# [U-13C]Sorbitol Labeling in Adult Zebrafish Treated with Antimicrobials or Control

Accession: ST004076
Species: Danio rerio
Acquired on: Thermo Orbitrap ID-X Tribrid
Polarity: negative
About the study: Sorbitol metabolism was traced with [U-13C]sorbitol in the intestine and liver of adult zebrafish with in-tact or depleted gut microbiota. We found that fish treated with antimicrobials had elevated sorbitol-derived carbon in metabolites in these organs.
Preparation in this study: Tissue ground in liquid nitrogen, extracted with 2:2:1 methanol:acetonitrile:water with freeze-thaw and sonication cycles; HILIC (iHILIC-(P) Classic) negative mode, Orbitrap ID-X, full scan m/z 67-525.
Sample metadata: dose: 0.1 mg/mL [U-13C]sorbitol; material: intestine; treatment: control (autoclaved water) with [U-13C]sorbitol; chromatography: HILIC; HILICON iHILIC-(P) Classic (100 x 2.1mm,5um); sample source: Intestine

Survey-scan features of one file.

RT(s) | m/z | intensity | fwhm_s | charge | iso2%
502 | 125.900 | 3.0e4 | 3 | - | -
503 | 123.949 | 3.8e3 | 2 | - | -
503 | 125.007 | 4.7e4 | 6 | - | -
503 | 123.957 | 3.4e3 | 5 | - | -
504 | 124.032 | 6.8e3 | 6 | - | -
505 | 206.010 | 1.0e4 | 10 | - | -
506 | 150.023 | 6.2e3 | 8 | - | -
506 | 250.025 | 1.9e4 | 7 | 1 | -
506 | 81.953 | 4.9e3 | 11 | - | -
506 | 106.981 | 4.5e3 | 8 | - | -
507 | 125.007 | 5.7e4 | 11 | - | -
507 | 499.052 | 3.6e4 | 7 | 1 | 17
507 | 155.003 | 1.5e4 | 6 | - | -
507 | 150.023 | 8.7e3 | 3 | - | -
507 | 250.021 | 6.6e3 | 7 | - | -
507 | 624.067 | 5.5e3 | 7 | 1 | 20
507 | 106.981 | 5.2e3 | 4 | - | -
507 | 81.953 | 5.0e3 | 11 | - | -
508 | 248.041 | 2.4e4 | 6 | - | -
508 | 132.038 | 4.2e3 | 11 | - | -
508 | 173.424 | 4.1e3 | 20 | - | -
508 | 99.009 | 3.8e3 | 4 | - | -
510 | 124.051 | 8.2e3 | 2 | - | -
510 | 123.965 | 5.0e3 | 3 | - | -
510 | 124.033 | 3.6e3 | 9 | - | -
510 | 99.009 | 3.6e3 | 9 | - | -
510 | 249.016 | 6.1e3 | 3 | - | -
510 | 124.022 | 3.6e3 | 8 | - | -
510 | 88.041 | 3.6e3 | 14 | - | -
511 | 124.003 | 8.7e3 | 5 | - | -
511 | 123.964 | 7.5e3 | 8 | - | -
511 | 124.055 | 5.2e3 | 9 | - | -
511 | 206.010 | 1.1e4 | 15 | - | -
511 | 124.052 | 5.2e3 | 5 | - | -
511 | 123.995 | 4.3e3 | 14 | - | -
511 | 124.058 | 3.4e3 | 6 | - | -
511 | 123.992 | 3.3e3 | 6 | - | -
512 | 124.051 | 7.0e3 | 4 | - | -
512 | 123.960 | 3.7e3 | 10 | - | -
513 | 273.110 | 1.3e4 | 9 | 1 | -
513 | 68.996 | 5.8e3 | 2 | - | -
513 | 245.046 | 3.7e3 | 5 | - | -
513 | 245.043 | 3.8e3 | 10 | - | -
515 | 174.958 | 7.4e3 | 6 | - | -
515 | 255.235 | 6.8e3 | 8 | - | -
515 | 99.009 | 3.8e3 | 10 | - | -
515 | 174.090 | 6.3e3 | 6 | - | -
515 | 124.017 | 5.2e3 | 4 | - | -
516 | 120.038 | 8.8e3 | 4 | - | -
516 | 88.040 | 1.5e4 | 13 | - | -
517 | 125.900 | 4.3e4 | 7 | - | -
517 | 174.088 | 1.1e4 | 8 | 1 | -
517 | 102.056 | 7.6e3 | 11 | - | -
517 | 112.999 | 4.1e3 | 2 | - | -
518 | 89.025 | 1.1e5 | 2 | - | -
518 | 236.077 | 9.4e3 | 8 | - | -
518 | 102.057 | 5.8e3 | 4 | - | -
520 | 271.004 | 1.6e4 | 18 | - | -
520 | 119.976 | 6.5e3 | 11 | - | -
520 | 121.039 | 3.5e3 | 11 | - | -
521 | 156.998 | 3.4e3 | 16 | - | -
521 | 82.041 | 3.6e3 | 5 | - | -
522 | 127.015 | 6.6e3 | 14 | - | -
522 | 125.007 | 4.2e3 | 4 | - | -
522 | 94.981 | 3.4e4 | 10 | - | -
522 | 96.970 | 5.6e3 | 10 | - | -
522 | 98.972 | 3.9e3 | 9 | - | -
523 | 130.087 | 3.1e4 | 12 | 1 | -
523 | 191.067 | 1.1e4 | 8 | 1 | -
523 | 134.895 | 3.9e3 | 13 | - | -
523 | 208.986 | 3.3e3 | 10 | - | -
524 | 146.966 | 3.4e4 | 7 | - | -
524 | 208.985 | 6.6e3 | 8 | - | -
524 | 299.125 | 5.3e3 | 14 | - | -
524 | 141.020 | 9.3e3 | 14 | - | -
524 | 96.970 | 7.0e3 | 14 | - | -
525 | 134.866 | 5.7e3 | 14 | - | -
525 | 154.062 | 8.0e4 | 31 | - | -
525 | 195.051 | 4.7e4 | 7 | 1 | -
525 | 109.041 | 4.5e3 | 8 | - | -
525 | 201.027 | 3.4e3 | 4 | - | -
526 | 365.136 | 5.1e3 | 8 | 1 | -
526 | 292.059 | 4.7e3 | 8 | - | -
527 | 173.093 | 2.8e4 | 7 | 1 | -
527 | 117.019 | 1.6e4 | 33 | - | -
527 | 116.935 | 3.4e3 | 5 | - | -
527 | 75.009 | 4.5e3 | 8 | - | -
528 | 89.025 | 1.2e5 | 5 | - | -
528 | 165.040 | 1.3e4 | 10 | - | -
528 | 347.103 | 7.4e3 | 10 | - | -
528 | 116.072 | 7.9e4 | 10 | 1 | -
528 | 227.065 | 1.0e4 | 13 | - | -
528 | 208.057 | 4.9e3 | 12 | - | -
529 | 128.036 | 5.1e4 | 9 | - | -
529 | 227.066 | 8.0e3 | 8 | - | -
529 | 109.041 | 4.0e3 | 4 | - | -
530 | 291.131 | 1.1e4 | 6 | - | -
530 | 101.025 | 4.7e3 | 8 | - | -
530 | 230.039 | 4.1e3 | 13 | - | -
530 | 203.020 | 3.8e3 | 11 | - | -
530 | 487.179 | 8.4e3 | 8 | - | -
530 | 112.988 | 6.0e3 | 17 | - | -
531 | 313.113 | 1.2e4 | 8 | - | -
531 | 402.134 | 4.1e3 | 12 | - | -
532 | 132.868 | 9.2e3 | 31 | - | -
533 | 87.045 | 7.6e4 | 5 | 1 | -
533 | 156.028 | 5.9e3 | 10 | - | -
533 | 376.136 | 3.3e3 | 9 | 1 | -
533 | 404.105 | 1.2e4 | 16 | - | -
533 | 239.115 | 1.1e4 | 10 | 1 | -
533 | 377.086 | 4.9e3 | 18 | 1 | 43
534 | 87.045 | 8.0e4 | 5 | - | -
534 | 145.057 | 6.2e3 | 10 | - | -
535 | 123.902 | 1.2e5 | 25 | - | -
535 | 131.032 | 3.8e3 | 4 | - | -
536 | 146.046 | 4.5e4 | 8 | 1 | -
537 | 308.099 | 3.7e4 | 8 | 1 | -
539 | 99.020 | 3.4e3 | 9 | - | -
539 | 146.966 | 4.8e4 | 9 | - | -
539 | 106.041 | 4.8e3 | 18 | - | -
539 | 146.025 | 4.8e3 | 79 | - | -
539 | 102.056 | 3.3e3 | 7 | - | -
540 | 120.038 | 1.8e4 | 6 | 1 | -
540 | 320.092 | 4.6e3 | 7 | - | -
540 | 68.996 | 3.6e4 | 21 | - | -
540 | 103.040 | 3.0e4 | 19 | 1 | -
540 | 242.051 | 5.5e3 | 8 | - | -
541 | 132.067 | 1.7e4 | 7 | 1 | -
542 | 239.077 | 3.7e4 | 7 | 1 | -
542 | 179.056 | 1.2e4 | 10 | - | -
542 | 176.030 | 6.1e3 | 5 | - | -
543 | 114.936 | 4.8e4 | 4 | - | -
543 | 113.000 | 5.5e3 | 5 | - | -
543 | 116.934 | 1.4e4 | 22 | - | -
544 | 294.029 | 4.9e3 | 10 | - | -
544 | 213.049 | 3.5e3 | 10 | - | -
545 | 200.051 | 4.2e3 | 8 | - | -
545 | 248.975 | 3.6e3 | 5 | - | -
545 | 200.050 | 9.9e3 | 8 | 1 | 12
545 | 175.020 | 7.0e3 | 4 | - | -
545 | 95.025 | 4.3e3 | 14 | - | -
545 | 111.020 | 3.7e3 | 4 | - | -
546 | 113.036 | 5.8e4 | 4 | - | -
546 | 114.936 | 5.5e4 | 15 | 1 | -
546 | 114.020 | 1.3e4 | 8 | - | -
546 | 101.025 | 6.2e3 | 3 | - | -
546 | 243.011 | 3.8e3 | 8 | - | -
548 | 175.019 | 7.8e3 | 3 | - | -
548 | 214.048 | 4.9e3 | 10 | - | -
548 | 175.032 | 4.2e3 | 12 | - | -
549 | 89.025 | 1.3e5 | 5 | - | -
549 | 87.009 | 3.2e4 | 7 | - | -
549 | 351.057 | 9.0e3 | 7 | 1 | -
550 | 115.004 | 5.0e4 | 7 | - | -
550 | 211.001 | 3.8e3 | 11 | - | -
551 | 238.021 | 5.1e4 | 8 | 1 | -
551 | 174.017 | 3.3e3 | 16 | - | -
551 | 89.025 | 1.2e5 | 5 | - | -
551 | 127.897 | 9.3e3 | 68 | - | -
552 | 177.030 | 3.9e3 | 7 | - | -
553 | 149.944 | 5.4e3 | 18 | - | -
553 | 125.900 | 8.5e4 | 34 | - | -
553 | 74.025 | 7.1e4 | 4 | 1 | -
553 | 73.030 | 2.1e4 | 4 | - | -
554 | 147.946 | 8.8e3 | 55 | - | -
554 | 74.025 | 7.2e4 | 2 | 1 | -
555 | 195.051 | 6.7e4 | 6 | 1 | 1
555 | 186.038 | 7.6e3 | 9 | - | -
555 | 134.866 | 3.7e3 | 23 | - | -
556 | 74.025 | 6.9e4 | 4 | - | -
556 | 134.865 | 3.5e3 | 30 | - | -
557 | 446.152 | 5.1e3 | 8 | 1 | -
557 | 101.024 | 1.3e4 | 60 | - | -
558 | 161.046 | 4.3e4 | 8 | 1 | -
558 | 99.008 | 3.5e3 | 35 | - | -
559 | 78.959 | 6.4e4 | 10 | - | -
559 | 341.109 | 8.3e4 | 9 | 1 | -
559 | 110.985 | 7.0e4 | 10 | - | -
559 | 401.130 | 4.8e4 | 9 | 1 | -
559 | 404.105 | 2.6e4 | 8 | 1 | 4
559 | 226.996 | 1.0e4 | 11 | - | -
559 | 377.086 | 8.9e3 | 9 | - | -
559 | 236.004 | 4.6e3 | 11 | - | -
560 | 254.016 | 4.4e4 | 9 | 1 | 2
560 | 221.066 | 5.0e3 | 11 | - | -
560 | 87.003 | 3.4e3 | 22 | - | -
560 | 201.025 | 7.6e3 | 60 | - | -
561 | 99.020 | 5.3e3 | 29 | - | -
562 | 96.970 | 1.0e4 | 23 | - | -
562 | 134.894 | 3.7e3 | 14 | - | -
562 | 182.989 | 1.0e5 | 65 | - | -
562 | 146.966 | 6.9e4 | 20 | - | -
562 | 68.996 | 4.1e4 | 5 | - | -
562 | 103.040 | 3.4e4 | 33 | - | -
562 | 130.087 | 3.3e4 | 69 | - | -
562 | 83.025 | 1.9e4 | 13 | - | -
562 | 143.035 | 7.8e3 | 52 | - | -
564 | 112.052 | 1.3e4 | 62 | - | -
564 | 119.037 | 1.3e4 | 13 | - | -
564 | 118.993 | 8.9e3 | 35 | - | -
564 | 121.031 | 4.6e3 | 16 | - | -
564 | 302.136 | 1.9e4 | 10 | 1 | 3
564 | 132.868 | 7.8e3 | 30 | - | -
567 | 120.038 | 2.3e4 | 4 | - | -
567 | 119.037 | 1.2e4 | 9 | - | -
567 | 124.007 | 9.6e3 | 20 | - | -
568 | 113.989 | 3.9e3 | 15 | - | -
568 | 174.094 | 3.5e3 | 8 | - | -
568 | 116.928 | 3.5e3 | 32 | - | -
569 | 256.091 | 7.3e3 | 9 | - | -
569 | 349.184 | 4.2e3 | 7 | 1 | -
569 | 96.970 | 3.3e3 | 7 | - | -
570 | 237.084 | 1.4e4 | 9 | 1 | 17
570 | 210.065 | 5.4e3 | 8 | - | -
570 | 259.066 | 3.7e3 | 9 | - | -
570 | 85.030 | 6.0e4 | 22 | 1 | -
570 | 125.900 | 4.5e4 | 4 | - | -
570 | 195.051 | 1.9e4 | 9 | - | -
571 | 286.060 | 4.2e4 | 8 | 1 | 3
571 | 121.031 | 3.6e3 | 7 | - | -
572 | 217.029 | 3.7e3 | 8 | - | -
573 | 215.032 | 8.6e3 | 9 | - | -
573 | 82.041 | 4.6e3 | 38 | - | -
573 | 143.108 | 4.1e3 | 41 | - | -
575 | 125.900 | 3.2e4 | 4 | - | -
575 | 106.041 | 5.4e3 | 24 | - | -
575 | 245.114 | 1.1e4 | 8 | 1 | -
575 | 242.051 | 9.0e3 | 10 | 1 | -
575 | 78.959 | 5.6e3 | 5 | - | -
575 | 159.066 | 4.4e3 | 33 | - | -
576 | 88.004 | 4.9e3 | 22 | - | -
577 | 94.981 | 5.6e4 | 22 | - | -
577 | 156.991 | 2.8e4 | 63 | - | -
577 | 115.040 | 5.9e3 | 37 | - | -
577 | 76.970 | 5.0e3 | 16 | - | -
578 | 117.019 | 5.8e4 | 17 | 1 | -
578 | 286.104 | 5.0e3 | 15 | - | -
578 | 270.101 | 6.6e3 | 55 | - | -
578 | 296.051 | 4.6e3 | 9 | - | -
578 | 121.031 | 4.4e3 | 6 | - | -
578 | 151.043 | 4.1e3 | 46 | - | -
578 | 156.998 | 3.7e3 | 8 | - | -
579 | 159.030 | 8.7e3 | 11 | - | -
579 | 291.120 | 6.7e3 | 7 | 1 | -
579 | 267.072 | 3.6e3 | 10 | - | -
579 | 256.236 | 3.6e3 | 53 | - | -
580 | 68.996 | 2.8e4 | 4 | - | -
581 | 141.020 | 1.3e4 | 6 | - | -
581 | 180.030 | 6.4e3 | 61 | - | -
581 | 75.009 | 9.3e3 | 41 | - | -
581 | 368.038 | 6.4e3 | 10 | - | -
581 | 121.031 | 4.7e3 | 18 | - | -
582 | 73.030 | 4.0e4 | 26 | - | -
582 | 96.970 | 1.3e4 | 6 | - | -
582 | 249.055 | 6.7e3 | 8 | 1 | -
582 | 431.033 | 4.0e3 | 10 | - | -
582 | 188.069 | 3.4e3 | 5 | - | -
582 | 217.003 | 4.1e4 | 64 | 1 | -
582 | 162.982 | 3.5e4 | 65 | 1 | -
582 | 428.059 | 1.1e4 | 8 | 1 | -
582 | 135.030 | 6.3e3 | 14 | - | -
582 | 188.067 | 5.5e3 | 8 | - | -
582 | 347.053 | 4.8e3 | 8 | - | -
583 | 349.162 | 5.1e3 | 8 | - | -
583 | 409.051 | 4.2e3 | 9 | - | -
584 | 156.998 | 3.9e3 | 4 | - | -
584 | 157.123 | 1.6e4 | 85 | - | -
584 | 293.176 | 1.2e4 | 45 | - | -
585 | 255.233 | 2.4e4 | 67 | - | -
585 | 202.079 | 7.9e3 | 44 | - | -
585 | 99.006 | 6.7e3 | 31 | - | -
586 | 112.999 | 7.1e3 | 81 | - | -
586 | 300.120 | 3.6e3 | 10 | - | -
586 | 171.102 | 3.5e3 | 20 | - | -
587 | 174.992 | 3.9e3 | 44 | - | -
587 | 142.020 | 2.5e4 | 38 | - | -
587 | 118.993 | 1.0e4 | 22 | - | -
587 | 243.009 | 7.0e3 | 64 | - | -
587 | 182.012 | 6.0e3 | 6 | - | -
588 | 147.030 | 5.4e4 | 23 | - | -
588 | 120.038 | 2.4e4 | 9 | 1 | -
588 | 283.264 | 8.3e3 | 85 | 1 | -
589 | 248.973 | 6.8e3 | 49 | - | -
589 | 209.030 | 6.3e3 | 16 | - | -
589 | 121.029 | 5.5e3 | 41 | - | -
590 | 231.098 | 3.7e3 | 8 | - | -
591 | 94.981 | 3.6e4 | 8 | - | -
591 | 306.065 | 6.7e3 | 8 | - | -
591 | 132.066 | 4.9e3 | 7 | - | -
591 | 134.894 | 3.7e3 | 7 | - | -
591 | 306.097 | 3.6e3 | 5 | - | -
591 | 141.019 | 1.2e4 | 6 | - | -
591 | 262.056 | 3.9e3 | 11 | 1 | -
592 | 328.059 | 4.5e4 | 7 | 1 | 4
592 | 191.020 | 1.8e4 | 20 | 1 | -
592 | 128.035 | 1.2e4 | 7 | - | -
592 | 613.160 | 7.9e3 | 6 | - | -
592 | 272.088 | 5.4e3 | 8 | - | -
593 | 119.037 | 1.6e4 | 22 | - | -
593 | 141.020 | 1.5e4 | 30 | - | -
593 | 76.520 | 4.4e3 | 8 | - | -
593 | 102.056 | 3.5e3 | 7 | - | -
594 | 324.094 | 5.3e4 | 5 | 1 | -
596 | 489.143 | 6.5e3 | 6 | 1 | -
596 | 123.902 | 1.2e5 | 3 | - | -
596 | 78.959 | 1.1e4 | 3 | - | -
596 | 270.103 | 4.3e3 | 5 | - | -
597 | 191.021 | 4.3e3 | 7 | - | -
597 | 242.088 | 5.8e3 | 8 | - | -
597 | 146.026 | 4.3e3 | 5 | - | -
597 | 242.087 | 3.9e3 | 10 | - | -
597 | 138.032 | 3.4e3 | 7 | - | -
598 | 146.042 | 1.3e4 | 10 | - | -
599 | 78.959 | 4.0e4 | 5 | - | -
599 | 94.981 | 6.1e3 | 6 | - | -
599 | 283.266 | 3.7e3 | 5 | - | -
599 | 146.041 | 7.3e3 | 6 | - | -
599 | 146.040 | 5.9e3 | 8 | - | -
600 | 169.046 | 6.7e3 | 10 | - | -
600 | 128.038 | 4.3e3 | 6 | - | -
600 | 145.051 | 4.2e3 | 7 | - | -
600 | 329.112 | 1.8e4 | 8 | 1 | -
601 | 89.025 | 8.9e4 | 4 | - | -
601 | 662.103 | 6.4e3 | 10 | 1 | -
602 | 228.049 | 1.2e4 | 13 | - | -
602 | 293.099 | 5.9e3 | 11 | - | -
602 | 476.165 | 4.2e3 | 6 | - | -
602 | 103.059 | 3.8e3 | 8 | - | -
603 | 78.959 | 2.7e4 | 5 | - | -
603 | 315.081 | 1.2e4 | 10 | 1 | -
603 | 268.086 | 4.8e3 | 10 | 1 | -
603 | 129.039 | 6.8e3 | 10 | - | -
604 | 228.050 | 7.9e3 | 5 | 1 | -
605 | 168.028 | 1.6e4 | 14 | - | -
605 | 154.027 | 5.4e3 | 9 | - | -
605 | 89.025 | 1.2e5 | 9 | - | -
605 | 120.039 | 8.5e3 | 7 | - | -
605 | 157.125 | 3.7e3 | 4 | - | -
606 | 201.027 | 3.6e3 | 10 | - | -
606 | 337.063 | 3.9e3 | 7 | - | -
607 | 209.041 | 3.9e3 | 16 | - | -
608 | 125.900 | 4.6e4 | 11 | - | -
608 | 130.087 | 2.5e4 | 13 | - | -
608 | 123.902 | 1.2e5 | 28 | - | -
608 | 231.023 | 6.2e3 | 8 | - | -
609 | 267.073 | 1.3e5 | 8 | 1 | 1
609 | 225.061 | 4.8e3 | 8 | - | -
609 | 181.038 | 1.3e4 | 8 | - | -
609 | 250.031 | 3.9e3 | 8 | - | -
610 | 87.009 | 7.0e3 | 3 | - | -
611 | 141.013 | 7.0e3 | 4 | - | -
611 | 268.075 | 6.2e3 | 10 | - | -
611 | 177.040 | 3.9e3 | 14 | - | -
612 | 129.056 | 5.9e3 | 52 | - | -
612 | 111.020 | 4.2e3 | 11 | - | -
612 | 98.025 | 3.4e4 | 12 | 1 | -
613 | 101.024 | 1.7e4 | 27 | - | -
613 | 99.008 | 3.9e3 | 3 | - | -
614 | 243.011 | 4.5e3 | 8 | - | -
614 | 89.025 | 1.2e5 | 2 | 1 | -
614 | 161.046 | 3.1e4 | 11 | 1 | -
614 | 317.055 | 2.9e4 | 7 | 1 | 5
615 | 143.108 | 4.0e3 | 12 | - | -
616 | 284.054 | 3.6e3 | 8 | - | -
617 | 119.037 | 1.2e4 | 14 | - | -
617 | 115.004 | 5.7e3 | 8 | - | -
617 | 82.041 | 4.0e3 | 13 | - | -
617 | 125.900 | 3.6e4 | 5 | - | -
617 | 99.020 | 4.3e3 | 12 | - | -
618 | 217.007 | 5.1e3 | 7 | - | -
618 | 134.866 | 4.7e3 | 20 | - | -
618 | 213.016 | 3.5e3 | 8 | - | -
618 | 88.040 | 4.8e4 | 8 | - | -
618 | 112.999 | 5.2e3 | 4 | - | -
618 | 214.033 | 4.7e3 | 8 | - | -
618 | 121.031 | 4.6e3 | 14 | - | -
619 | 130.087 | 2.9e4 | 13 | - | -
619 | 120.038 | 1.7e4 | 5 | - | -
619 | 236.015 | 3.7e3 | 10 | - | -
619 | 121.031 | 3.6e3 | 19 | - | -
620 | 160.061 | 1.1e4 | 7 | - | -
620 | 96.970 | 6.0e3 | 2 | - | -
621 | 143.071 | 3.8e3 | 34 | - | -
621 | 75.009 | 8.2e3 | 21 | - | -
621 | 141.014 | 7.1e3 | 6 | - | -
621 | 299.136 | 4.5e3 | 10 | - | -
621 | 134.865 | 4.5e3 | 6 | - | -
621 | 132.034 | 4.1e3 | 8 | - | -
622 | 132.868 | 7.6e3 | 54 | - | -
623 | 416.129 | 4.0e3 | 6 | 1 | -
623 | 180.031 | 3.7e3 | 6 | - | -
623 | 119.037 | 1.3e4 | 17 | - | -
624 | 147.030 | 4.2e4 | 16 | 1 | -
625 | 273.038 | 1.7e4 | 7 | 1 | -
625 | 162.040 | 5.9e3 | 9 | - | -
625 | 503.162 | 5.5e3 | 13 | - | -
626 | 112.052 | 1.0e4 | 54 | - | -
626 | 147.946 | 9.2e3 | 59 | - | -
626 | 101.061 | 3.4e3 | 3 | - | -
627 | 156.991 | 2.4e4 | 48 | - | -
